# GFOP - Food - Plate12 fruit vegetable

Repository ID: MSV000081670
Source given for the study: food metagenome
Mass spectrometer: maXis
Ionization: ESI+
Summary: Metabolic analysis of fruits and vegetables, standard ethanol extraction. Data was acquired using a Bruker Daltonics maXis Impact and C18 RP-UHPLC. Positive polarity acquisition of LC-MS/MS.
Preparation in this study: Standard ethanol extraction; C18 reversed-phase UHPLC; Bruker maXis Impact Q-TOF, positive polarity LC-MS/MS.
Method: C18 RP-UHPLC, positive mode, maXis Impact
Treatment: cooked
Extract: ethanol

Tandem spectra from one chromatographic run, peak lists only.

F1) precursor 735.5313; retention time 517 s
379.2863:5 380.2893:1 735.5312:100

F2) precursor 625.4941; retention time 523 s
133.0872:2 393.9749:2 455.9897:2 475.9983:3 477.9926:5 540.0119:11 541.0147:3 558.0220:4 622.0345:100 623.0371:24

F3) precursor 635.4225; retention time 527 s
89.0608:2 133.0860:2 144.0800:1 177.1138:2 279.2069:1 289.1636:3 333.1906:5 375.1995:1 377.2165:4 413.2943:1 419.2245:1 421.2462:1 632.4082:1 635.4218:100

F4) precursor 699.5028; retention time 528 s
95.0871:4 109.1022:4 121.1020:4 135.1173:4 155.0115:3 183.0435:8 239.2390:6 261.2234:9 313.2763:11 317.2499:5 335.2605:6 573.4917:100 574.4945:45 575.4969:8

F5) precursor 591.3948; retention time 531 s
89.0612:1 133.0865:3 144.0765:1 166.0925:1 177.1134:2 289.1647:2 333.1906:4 334.1898:1 375.1992:1 377.2173:3 378.2218:1 421.2431:1 588.3810:1 591.3951:100

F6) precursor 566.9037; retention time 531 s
89.0611:51 102.0697:22 117.0922:17 124.0823:18 133.0871:93 166.0921:19 177.1136:49 289.1645:46 333.1918:100 334.1953:20 375.2035:24 377.2194:70 419.2257:22 421.2429:17

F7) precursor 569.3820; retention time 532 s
89.0611:1 133.0868:3 144.0774:1 166.0915:1 177.1139:1 289.1643:2 333.1908:5 334.1941:1 375.2047:1 377.2189:4 419.2269:1 421.2406:1 566.3727:1 569.3814:100

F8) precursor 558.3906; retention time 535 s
89.0628:16 133.0881:38 146.0906:12 177.1158:26 289.1666:35 331.1741:12 333.1929:100 334.1907:12 375.2082:15 377.2165:36 419.2325:19 555.3509:33 555.8769:14 556.3574:16

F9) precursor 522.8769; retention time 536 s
89.0604:51 102.0682:20 124.0823:18 133.0872:78 144.0770:16 177.1133:51 221.1370:15 289.1657:55 333.1903:100 375.2022:19 377.2172:81 413.2925:13 419.2301:21 421.2419:28

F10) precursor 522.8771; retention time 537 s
89.0612:34 133.0871:52 144.0777:19 177.1123:30 289.1631:49 333.1908:100 334.1938:21 375.2040:22 377.2177:73 378.2237:15 399.2748:15 419.2276:26 421.2439:23 463.2554:14

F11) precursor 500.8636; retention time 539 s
89.0605:42 133.0872:66 144.0779:24 177.1116:27 289.1633:50 333.1907:100 375.2042:25 377.2180:65 378.2258:15 399.2748:18 413.2881:14 419.2284:28 421.2423:26 481.2624:15

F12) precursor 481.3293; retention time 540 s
89.0610:4 124.0802:2 133.0880:5 144.0785:2 177.1122:3 256.2649:2 289.1642:4 333.1908:8 375.2056:2 377.2174:5 419.2286:2 478.3192:3 478.8178:3 481.3276:100

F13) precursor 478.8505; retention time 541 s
89.0609:60 102.0688:17 117.0932:17 133.0867:93 177.1121:42 289.1650:61 333.1912:97 334.1951:18 375.2004:18 377.2170:100 399.2750:19 413.2948:21 419.2319:20 421.2401:21

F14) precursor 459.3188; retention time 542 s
73.0290:2 89.0609:7 102.0687:3 124.0794:2 133.0878:9 289.1651:2 333.1903:6 355.2223:3 377.2200:4 419.2297:2 456.3005:7 456.8069:4 457.3103:3 459.3145:100

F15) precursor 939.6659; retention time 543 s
89.0605:1 117.0903:1 133.0867:2 177.1136:1 935.7115:1 936.7159:1 939.6666:100

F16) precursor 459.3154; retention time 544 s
89.0608:6 124.0805:3 133.0860:4 177.1125:3 289.1628:3 333.1917:6 375.2034:3 377.2125:3 420.2771:2 420.7860:2 456.3033:7 456.8122:7 457.3134:4 459.3144:100

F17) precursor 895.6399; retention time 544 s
133.0866:1 177.1135:1 183.2130:1 891.6875:1 892.6895:1 895.6396:100

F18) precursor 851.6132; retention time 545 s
133.0874:1 575.5080:1 848.6614:1 851.6133:100

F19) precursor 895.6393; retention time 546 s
133.0874:1 177.1128:1 891.6887:1 892.6909:1 895.6393:100

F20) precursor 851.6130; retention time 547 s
133.0865:1 283.0223:1 851.6131:100

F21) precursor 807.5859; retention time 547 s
184.0750:1 807.5870:100

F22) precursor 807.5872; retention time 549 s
184.0752:1 807.5867:100

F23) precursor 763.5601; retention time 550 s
184.0734:1 574.4947:1 763.5605:100

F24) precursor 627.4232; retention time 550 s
89.0610:1 117.0923:1 133.0874:3 144.0783:1 155.1790:1 166.0910:1 177.1133:2 221.1399:1 289.1635:4 333.1919:4 375.2023:1 377.2184:2 624.0405:5 627.4231:100

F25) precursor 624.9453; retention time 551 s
475.9989:2 477.9932:3 540.0101:9 558.0194:3 622.0337:100 623.0364:17

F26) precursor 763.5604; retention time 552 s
184.0742:1 574.4953:1 575.5036:1 760.0064:1 760.5048:1 763.5599:100

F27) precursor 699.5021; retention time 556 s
95.0861:4 109.1021:3 121.1017:3 133.0869:4 135.1180:4 183.0430:7 239.2392:6 261.2240:9 313.2766:12 317.2511:3 335.2605:7 573.4924:100 574.4962:42 575.5005:8

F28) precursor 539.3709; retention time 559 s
89.0596:1 133.0880:2 144.0779:1 155.1814:1 177.1129:2 289.1643:2 331.1738:1 333.1911:3 375.2011:1 377.2175:2 419.2259:1 536.3635:1 536.8651:1 539.3707:100

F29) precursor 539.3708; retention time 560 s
85.1033:1 89.0609:4 117.0907:1 124.0803:1 133.0870:6 144.0781:1 177.1143:2 289.1620:3 290.1685:1 333.1906:2 375.1999:1 377.2120:1 419.2263:1 539.3696:100

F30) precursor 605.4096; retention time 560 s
89.0602:1 117.0911:1 133.0848:2 144.0778:1 177.1130:1 186.1256:1 289.1641:2 333.1896:4 334.1930:1 375.1957:1 377.2195:3 378.2244:1 421.2468:1 605.4098:100

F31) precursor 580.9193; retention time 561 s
89.0602:47 117.0921:35 133.0870:81 144.0795:22 177.1121:47 289.1634:83 315.2900:24 333.1913:100 375.1985:24 377.2182:89 378.2208:20 399.2749:23 419.2290:29 421.2489:30

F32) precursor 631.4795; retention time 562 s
133.0881:1 627.4238:1 627.9244:13 628.4269:9 628.9301:3 629.4352:1 631.4802:100

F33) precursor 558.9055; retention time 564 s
89.0609:40 117.0932:26 133.0871:59 144.0787:21 177.1128:27 186.1267:18 289.1637:64 333.1906:100 375.2005:23 377.2158:87 378.2211:18 399.2750:20 419.2238:22 421.2437:18

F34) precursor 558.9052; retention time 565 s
89.0609:35 117.0924:13 133.0874:43 144.0774:22 177.1144:31 221.1415:18 289.1639:84 333.1893:100 334.1936:22 375.1979:16 377.2181:59 378.2226:16 421.2377:23 525.2900:16

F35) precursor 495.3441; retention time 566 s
89.0604:6 102.0646:3 124.0810:4 133.0877:12 177.1107:5 289.1654:3 333.1931:4 495.3426:100

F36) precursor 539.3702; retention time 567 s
89.0609:2 117.0919:1 133.0859:1 144.0770:1 177.1131:1 289.1637:2 333.1909:4 375.2015:1 377.2126:2 419.2306:1 421.2423:1 481.2696:1 525.2904:1 539.3699:100

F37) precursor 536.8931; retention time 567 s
89.0610:31 117.0910:21 133.0871:61 144.0797:20 166.0912:29 177.1142:31 289.1624:64 333.1898:100 334.1955:23 375.2024:30 377.2181:96 399.2719:20 419.2312:26 421.2469:27

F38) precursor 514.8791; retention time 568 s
89.0610:53 117.0914:31 124.0809:22 133.0872:58 144.0775:32 177.1123:49 289.1658:69 333.1912:100 334.1925:30 375.2012:30 377.2195:69 419.2307:33 421.2415:27 481.2596:21

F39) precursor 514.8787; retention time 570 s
89.0613:47 117.0922:41 133.0874:46 144.0790:22 166.0933:20 177.1132:37 289.1630:55 333.1913:95 377.2160:100 378.2224:23 413.2893:17 421.2529:21 437.2386:17 481.2628:21

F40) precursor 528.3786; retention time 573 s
89.0608:18 133.0855:24 177.1131:18 289.1639:41 333.1903:97 334.1960:17 375.2031:14 377.2171:100 378.2208:15 399.2739:14 419.2256:19 421.2435:42 441.3208:15 471.3329:14

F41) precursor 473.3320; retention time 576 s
89.0587:6 111.0734:4 133.0867:18 473.3300:100

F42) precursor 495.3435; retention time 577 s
71.0870:1 89.0600:2 133.0860:4 177.1139:1 289.1652:1 333.1897:2 375.2096:1 377.2155:3 419.2285:1 421.2439:2 427.3107:1 471.3313:1 481.2622:2 495.3429:100

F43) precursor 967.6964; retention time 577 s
89.0609:1 133.0871:1 177.1137:1 963.7415:1 964.7516:1 967.6959:100

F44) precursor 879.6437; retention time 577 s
89.0609:1 133.0865:1 177.1142:1 283.0219:1 517.3590:1 517.8565:1 879.6428:100

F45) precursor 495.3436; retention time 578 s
89.0605:1 133.0838:1 144.0752:1 177.1165:1 289.1654:3 333.1908:4 377.2178:4 378.2202:1 421.2422:2 427.3024:1 471.3333:2 481.2637:1 492.3221:1 495.3426:100

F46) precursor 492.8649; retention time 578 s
89.0605:19 117.0962:27 133.0843:53 166.0931:23 289.1642:47 333.1891:100 334.1945:21 377.2150:88 413.2893:25 419.2255:40 421.2488:33 457.3228:22 481.2672:27

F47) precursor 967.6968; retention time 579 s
133.0872:2 177.1122:1 963.7474:1 964.7487:1 967.6962:100

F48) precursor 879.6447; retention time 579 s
89.0599:1 133.0860:1 283.0168:1 449.3263:5 450.3294:2 601.5155:1 876.6963:1 877.6314:1 879.6438:100

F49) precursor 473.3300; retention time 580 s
124.0837:3 133.0848:3 333.1824:3 377.2205:5 470.3221:3 470.8232:3 473.3298:100

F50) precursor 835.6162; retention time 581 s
133.0860:1 573.4882:1 574.4977:1 575.5060:5 576.5104:2 599.5098:1 833.6075:1 835.6164:100

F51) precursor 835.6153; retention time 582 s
133.0866:1 573.4907:3 574.4964:1 575.5065:5 576.5115:2 577.5129:1 599.5059:1 835.6160:100

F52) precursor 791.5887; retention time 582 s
184.0718:1 573.4912:1 601.5101:1 602.5211:1 603.5270:2 791.5899:100

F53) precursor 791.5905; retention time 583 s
184.0742:1 573.5002:1 601.5237:1 602.5182:1 603.5262:2 707.4761:1 707.9745:1 789.5743:1 791.5897:100

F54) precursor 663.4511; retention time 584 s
133.0851:3 177.1091:3 184.0733:2 289.1633:3 333.1880:3 375.1983:1 377.2198:3 378.2189:1 538.5151:2 659.5138:5 660.5151:33 661.4348:2 661.5134:7 663.4503:100

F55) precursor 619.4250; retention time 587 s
331.9557:5 351.9611:4 353.9573:4 393.9724:9 413.9797:6 415.9750:7 455.9906:10 475.9969:10 477.9923:21 540.0084:54 541.0121:4 558.0179:18 616.4872:9 619.4244:100

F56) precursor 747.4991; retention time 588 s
148.9980:99 167.0086:9 465.2402:12 469.2705:4 573.4910:10 575.5065:24 576.5099:12 599.5060:30 600.5114:13 601.5106:7 621.4886:74 622.4924:37 623.4967:8 747.5005:100

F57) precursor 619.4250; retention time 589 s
289.9452:3 331.9558:4 351.9613:4 393.9739:11 413.9808:8 415.9746:7 455.9904:8 475.9960:9 477.9915:22 540.0086:57 541.0112:4 558.0182:20 616.4870:6 619.4240:100

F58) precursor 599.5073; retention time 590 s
95.0854:3 109.1021:3 121.1017:6 135.1175:4 149.1325:3 261.2217:3 265.2535:3 597.4111:100 597.9134:63 599.5052:32

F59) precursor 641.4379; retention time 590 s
117.0896:1 133.0859:2 144.0774:1 166.0933:1 177.1114:1 186.1268:1 289.1635:1 333.1892:3 377.2180:2 378.2204:1 419.2252:1 421.2454:1 427.3094:1 641.4376:100

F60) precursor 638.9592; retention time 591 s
89.0612:46 117.0921:29 133.0869:69 177.1137:40 211.2420:24 289.1653:27 333.1901:84 334.1919:24 377.2144:100 419.2255:35 421.2396:42 427.3076:28 441.3180:23 613.3470:23
